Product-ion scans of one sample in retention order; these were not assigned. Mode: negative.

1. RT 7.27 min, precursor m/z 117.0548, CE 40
peak_mz|Abund [%]
71.0493|4
73.0284|12
99.9247|100
100.9244|4
117.0548|4

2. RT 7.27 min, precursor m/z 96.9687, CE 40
peak_mz|Abund [%]
78.9580|100
79.9564|45

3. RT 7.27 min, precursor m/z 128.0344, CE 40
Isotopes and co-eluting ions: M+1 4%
peak_mz|Abund [%]
82.0283|2
128.0341|100

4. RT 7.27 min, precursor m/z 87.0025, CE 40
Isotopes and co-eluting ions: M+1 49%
peak_mz|Abund [%]
87.0023|100

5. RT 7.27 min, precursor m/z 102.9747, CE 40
peak_mz|Abund [%]
57.0335|1
58.9578|1
59.0128|3
87.9242|1
102.9746|100

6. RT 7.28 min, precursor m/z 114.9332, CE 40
peak_mz|Abund [%]
97.9302|18
114.9329|100

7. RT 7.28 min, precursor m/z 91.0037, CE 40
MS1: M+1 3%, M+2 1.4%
peak_mz|Abund [%]
56.2479|15
65.0135|100
79.3483|16

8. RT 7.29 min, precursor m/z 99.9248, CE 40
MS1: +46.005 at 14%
peak_mz|Abund [%]
99.9246|100
99.9489|1
99.9550|1
100.0027|1

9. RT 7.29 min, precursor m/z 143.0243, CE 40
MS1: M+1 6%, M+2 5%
peak_mz|Abund [%]
80.8730|2
98.9373|2
115.0287|7
143.0235|100

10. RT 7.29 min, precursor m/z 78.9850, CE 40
peak_mz|Abund [%]
63.9613|100
78.9848|17

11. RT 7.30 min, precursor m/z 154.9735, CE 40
peak_mz|Abund [%]
66.9934|28
96.9588|6
110.9832|100
154.9732|20

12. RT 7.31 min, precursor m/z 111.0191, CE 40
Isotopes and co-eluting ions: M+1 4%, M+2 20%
peak_mz|Abund [%]
64.0180|5
66.9937|3
70.0930|2
111.0190|100

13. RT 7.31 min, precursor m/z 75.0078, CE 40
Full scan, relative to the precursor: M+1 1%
peak_mz|Abund [%]
72.9921|5
75.0076|100

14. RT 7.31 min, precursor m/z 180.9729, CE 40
peak_mz|Abund [%]
92.9188|16
92.9927|55
108.0203|18
109.0288|16
112.9845|6
135.0442|4
136.9085|9
136.9825|100
152.0096|7
153.0184|20
160.9462|9
164.8880|3
180.9746|29

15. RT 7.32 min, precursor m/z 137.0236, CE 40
peak_mz|Abund [%]
92.9929|6
93.0332|100
93.0448|13
94.0284|8
137.0215|76

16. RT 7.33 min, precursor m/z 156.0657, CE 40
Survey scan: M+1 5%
peak_mz|Abund [%]
82.0648|44
110.9843|11
114.0553|14
156.0622|100

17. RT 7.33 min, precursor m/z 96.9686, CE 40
peak_mz|Abund [%]
78.9578|100
79.9561|41

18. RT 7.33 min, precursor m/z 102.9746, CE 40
peak_mz|Abund [%]
57.0334|1
58.9578|1
59.0128|3
87.9244|1
102.9745|100

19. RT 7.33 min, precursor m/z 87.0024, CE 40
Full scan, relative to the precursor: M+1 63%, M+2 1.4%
peak_mz|Abund [%]
87.0022|100

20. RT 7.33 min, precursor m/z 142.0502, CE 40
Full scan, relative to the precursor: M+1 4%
peak_mz|Abund [%]
114.8342|100

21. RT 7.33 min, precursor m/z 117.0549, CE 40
peak_mz|Abund [%]
71.0492|4
73.0284|12
99.9246|100
100.9239|4
117.0548|4

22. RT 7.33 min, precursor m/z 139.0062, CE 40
peak_mz|Abund [%]
96.9589|100
139.0052|48

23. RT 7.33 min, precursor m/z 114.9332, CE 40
peak_mz|Abund [%]
97.9302|17
114.9330|100

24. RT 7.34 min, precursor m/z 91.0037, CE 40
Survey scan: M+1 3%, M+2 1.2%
peak_mz|Abund [%]
65.0135|100
66.8988|15
68.7738|15
87.8435|16

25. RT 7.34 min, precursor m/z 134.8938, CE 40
peak_mz|Abund [%]
65.0134|2
92.0243|24
99.9245|2
102.9285|3
107.0353|16
108.0385|2
117.9187|2
134.8940|100

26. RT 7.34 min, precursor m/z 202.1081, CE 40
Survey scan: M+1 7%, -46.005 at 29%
peak_mz|Abund [%]
99.9246|4
130.0863|24
158.1168|15
159.8931|6
202.1088|100

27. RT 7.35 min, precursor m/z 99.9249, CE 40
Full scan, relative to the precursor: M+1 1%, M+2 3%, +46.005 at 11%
peak_mz|Abund [%]
99.9246|100
99.9549|1
100.0026|1

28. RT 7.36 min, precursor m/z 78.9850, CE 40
peak_mz|Abund [%]
63.9613|100
78.9848|15

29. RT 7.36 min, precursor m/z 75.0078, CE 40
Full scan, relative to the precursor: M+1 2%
peak_mz|Abund [%]
72.9920|5
75.0076|100

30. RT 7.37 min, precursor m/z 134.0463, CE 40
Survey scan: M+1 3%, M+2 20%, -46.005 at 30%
peak_mz|Abund [%]
92.0246|3
107.0350|15
116.9202|4
134.0463|100

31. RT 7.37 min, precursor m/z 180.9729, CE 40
peak_mz|Abund [%]
92.9187|19
92.9927|58
108.0205|16
109.0282|17
112.9835|3
135.0438|5
136.9094|10
136.9823|100
137.0055|4
152.0104|6
152.9186|5
153.0181|19
160.9460|10
180.9745|24

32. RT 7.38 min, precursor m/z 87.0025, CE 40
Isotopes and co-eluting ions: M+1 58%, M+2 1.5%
peak_mz|Abund [%]
87.0022|100

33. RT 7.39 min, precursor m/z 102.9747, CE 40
peak_mz|Abund [%]
57.0334|1
58.9576|1
59.0124|3
87.9235|1
102.9745|100

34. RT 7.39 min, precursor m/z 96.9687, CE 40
peak_mz|Abund [%]
78.9579|100
79.9562|41

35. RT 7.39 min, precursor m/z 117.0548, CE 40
peak_mz|Abund [%]
71.0490|6
73.0283|16
99.9247|100
100.9243|5
117.0546|7

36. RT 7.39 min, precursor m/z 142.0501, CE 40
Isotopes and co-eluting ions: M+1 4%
peak_mz|Abund [%]
76.8078|100
110.0327|78

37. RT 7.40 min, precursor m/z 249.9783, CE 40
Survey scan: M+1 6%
peak_mz|Abund [%]
87.9242|48
103.9190|91
117.0000|100
160.9901|81
169.0959|48

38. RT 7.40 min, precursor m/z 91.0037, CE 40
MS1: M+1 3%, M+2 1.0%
peak_mz|Abund [%]
65.0133|100

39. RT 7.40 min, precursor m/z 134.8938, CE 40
peak_mz|Abund [%]
65.0134|2
92.0243|22
93.0329|2
99.9247|2
102.9279|2
107.0349|13
134.8934|100

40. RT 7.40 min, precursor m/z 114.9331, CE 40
peak_mz|Abund [%]
56.0676|1
97.9301|19
114.9329|100

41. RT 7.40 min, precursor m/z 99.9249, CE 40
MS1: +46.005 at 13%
peak_mz|Abund [%]
99.9246|100
99.9488|1
99.9547|1

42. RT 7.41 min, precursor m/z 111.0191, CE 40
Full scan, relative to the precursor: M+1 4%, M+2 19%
peak_mz|Abund [%]
64.0179|2
66.9935|2
111.0190|100

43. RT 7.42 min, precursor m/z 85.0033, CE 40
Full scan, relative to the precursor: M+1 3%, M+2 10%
peak_mz|Abund [%]
57.9923|5
85.0032|100

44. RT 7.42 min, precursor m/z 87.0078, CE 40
peak_mz|Abund [%]
87.0022|100

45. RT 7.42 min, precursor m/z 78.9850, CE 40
peak_mz|Abund [%]
63.9613|100
78.9847|15

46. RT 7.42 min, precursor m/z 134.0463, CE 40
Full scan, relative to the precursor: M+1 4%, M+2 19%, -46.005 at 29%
peak_mz|Abund [%]
92.0244|4
101.9335|1
107.0353|16
116.9196|6
134.0463|100

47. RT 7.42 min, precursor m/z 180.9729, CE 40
peak_mz|Abund [%]
92.9189|19
92.9925|59
108.0206|14
109.0285|15
119.0483|4
135.0434|5
136.9082|9
136.9823|100
152.9166|5
153.0173|17
160.9458|7
163.0383|6
164.8876|5
180.9740|26

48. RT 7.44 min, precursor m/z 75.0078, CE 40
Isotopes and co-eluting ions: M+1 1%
peak_mz|Abund [%]
72.9919|5
75.0076|100

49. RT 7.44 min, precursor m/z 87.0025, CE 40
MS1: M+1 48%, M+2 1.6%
peak_mz|Abund [%]
87.0022|100

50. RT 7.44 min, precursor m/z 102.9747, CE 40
peak_mz|Abund [%]
57.0334|2
58.9580|1
59.0129|2
60.0078|1
87.9244|1
102.9746|100

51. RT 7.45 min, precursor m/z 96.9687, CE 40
peak_mz|Abund [%]
78.9579|100
79.9563|37

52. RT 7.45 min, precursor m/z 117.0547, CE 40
peak_mz|Abund [%]
71.0493|6
73.0283|12
99.9246|100
100.9243|5
117.0547|6

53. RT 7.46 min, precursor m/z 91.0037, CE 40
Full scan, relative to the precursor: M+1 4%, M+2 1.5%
peak_mz|Abund [%]
65.0137|100
82.0472|21

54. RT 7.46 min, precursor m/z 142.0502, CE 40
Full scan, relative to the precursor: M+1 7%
peak_mz|Abund [%]
137.8363|100

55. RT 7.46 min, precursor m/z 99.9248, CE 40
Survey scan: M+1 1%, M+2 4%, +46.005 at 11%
peak_mz|Abund [%]
99.9246|100
99.9550|1

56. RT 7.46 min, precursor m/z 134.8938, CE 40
peak_mz|Abund [%]
90.9956|1
92.0241|15
93.0335|1
99.9245|2
102.9280|2
107.0354|8
117.9183|2
134.8934|100

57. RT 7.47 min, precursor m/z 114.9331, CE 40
peak_mz|Abund [%]
71.0492|2
97.9303|19
114.9328|100

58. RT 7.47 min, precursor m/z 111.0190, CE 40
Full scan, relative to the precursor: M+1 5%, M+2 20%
peak_mz|Abund [%]
64.0181|3
99.9484|2
111.0190|100

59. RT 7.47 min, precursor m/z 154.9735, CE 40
peak_mz|Abund [%]
66.9933|31
96.9585|5
110.9831|100
154.9728|22

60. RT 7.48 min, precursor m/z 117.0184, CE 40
peak_mz|Abund [%]
71.0492|5
73.0283|14
99.9246|100
100.9241|4
117.0165|4

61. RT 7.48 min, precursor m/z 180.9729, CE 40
peak_mz|Abund [%]
92.9190|21
92.9925|52
108.0200|13
109.0277|13
112.9839|5
135.0440|5
136.9069|13
136.9822|100
152.9153|5
153.0177|20
160.9461|7
163.0394|6
164.8887|4
180.9738|29

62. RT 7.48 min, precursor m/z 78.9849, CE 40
peak_mz|Abund [%]
63.9612|100
78.9846|16

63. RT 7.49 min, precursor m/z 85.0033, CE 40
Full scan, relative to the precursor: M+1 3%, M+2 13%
peak_mz|Abund [%]
57.9922|5
85.0031|100

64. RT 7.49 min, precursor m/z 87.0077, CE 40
peak_mz|Abund [%]
87.0021|100
87.0267|1

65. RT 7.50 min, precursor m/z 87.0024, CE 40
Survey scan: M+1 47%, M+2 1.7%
peak_mz|Abund [%]
87.0020|100

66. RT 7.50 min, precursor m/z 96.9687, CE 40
peak_mz|Abund [%]
78.9580|100
79.9562|32

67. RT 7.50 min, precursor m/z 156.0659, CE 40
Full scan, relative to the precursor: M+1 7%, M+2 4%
peak_mz|Abund [%]
66.0954|9
82.0650|29
114.0554|9
156.0636|100

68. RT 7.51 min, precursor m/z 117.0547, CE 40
peak_mz|Abund [%]
71.0489|6
73.0283|13
99.9245|100
100.9241|5
117.0546|6

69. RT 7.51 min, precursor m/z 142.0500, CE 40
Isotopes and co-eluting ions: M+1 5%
peak_mz|Abund [%]
58.6415|100

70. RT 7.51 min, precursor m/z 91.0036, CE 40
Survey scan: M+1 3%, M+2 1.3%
peak_mz|Abund [%]
65.0134|100

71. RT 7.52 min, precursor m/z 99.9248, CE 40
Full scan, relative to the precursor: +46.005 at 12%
peak_mz|Abund [%]
99.9245|100
99.9549|1

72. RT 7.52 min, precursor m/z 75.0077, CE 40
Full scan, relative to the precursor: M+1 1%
peak_mz|Abund [%]
72.9918|5
75.0075|100

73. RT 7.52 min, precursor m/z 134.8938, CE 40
peak_mz|Abund [%]
65.0127|1
90.9966|1
92.0244|16
99.9242|2
102.9289|2
107.0346|10
107.0492|2
117.9185|2
134.8933|100

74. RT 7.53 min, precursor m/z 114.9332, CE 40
peak_mz|Abund [%]
97.9300|16
114.9328|100

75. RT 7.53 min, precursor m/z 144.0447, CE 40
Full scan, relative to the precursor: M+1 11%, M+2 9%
peak_mz|Abund [%]
79.9564|1
100.0754|3
102.0553|1
116.0486|1
144.0443|100

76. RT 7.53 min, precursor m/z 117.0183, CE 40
peak_mz|Abund [%]
71.0491|5
73.0284|14
99.9246|100
100.9245|5
117.0169|3

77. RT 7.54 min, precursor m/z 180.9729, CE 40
peak_mz|Abund [%]
92.9189|21
92.9926|55
108.0201|17
109.0281|19
112.9844|9
135.0443|6
136.9094|14
136.9824|100
152.0102|6
153.0188|18
163.0391|5
164.8875|6
166.0252|4
180.9739|32

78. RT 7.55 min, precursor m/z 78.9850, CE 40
peak_mz|Abund [%]
63.9613|100
78.9849|17

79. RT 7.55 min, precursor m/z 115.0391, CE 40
peak_mz|Abund [%]
97.9300|100
115.0394|11

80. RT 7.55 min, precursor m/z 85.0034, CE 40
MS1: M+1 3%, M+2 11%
peak_mz|Abund [%]
57.9923|5
85.0032|100

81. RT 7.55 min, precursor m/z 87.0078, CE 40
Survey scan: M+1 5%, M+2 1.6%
peak_mz|Abund [%]
59.0122|100

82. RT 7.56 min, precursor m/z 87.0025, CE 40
peak_mz|Abund [%]
86.9777|1
87.0021|100

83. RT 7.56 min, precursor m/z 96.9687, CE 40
peak_mz|Abund [%]
78.9579|100
79.9563|31

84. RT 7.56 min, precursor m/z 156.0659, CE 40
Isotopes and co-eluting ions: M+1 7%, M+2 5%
peak_mz|Abund [%]
82.0649|22
114.0546|12
156.0633|100

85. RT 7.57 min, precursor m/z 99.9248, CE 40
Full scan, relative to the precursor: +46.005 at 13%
peak_mz|Abund [%]
99.9246|100
99.9549|1
100.0030|1

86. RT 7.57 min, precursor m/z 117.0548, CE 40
peak_mz|Abund [%]
71.0492|6
73.0283|15
99.9247|100
100.9243|6
117.0543|7

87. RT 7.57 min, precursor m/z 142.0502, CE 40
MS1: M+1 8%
peak_mz|Abund [%]
142.0448|100
142.0663|60

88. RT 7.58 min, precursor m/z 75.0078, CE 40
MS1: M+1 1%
peak_mz|Abund [%]
72.9917|4
75.0076|100

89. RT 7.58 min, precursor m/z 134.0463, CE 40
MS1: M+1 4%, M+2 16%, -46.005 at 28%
peak_mz|Abund [%]
92.0243|4
101.9334|1
107.0351|16
116.9199|6
134.0461|100

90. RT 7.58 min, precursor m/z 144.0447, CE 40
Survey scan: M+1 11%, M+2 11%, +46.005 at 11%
peak_mz|Abund [%]
99.9243|1
100.0751|2
144.0443|100

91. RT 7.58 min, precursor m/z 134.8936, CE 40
peak_mz|Abund [%]
50.9569|1
67.9124|1
92.0242|17
93.0328|1
99.9247|3
102.9292|2
107.0352|10
117.9185|2
134.8932|100
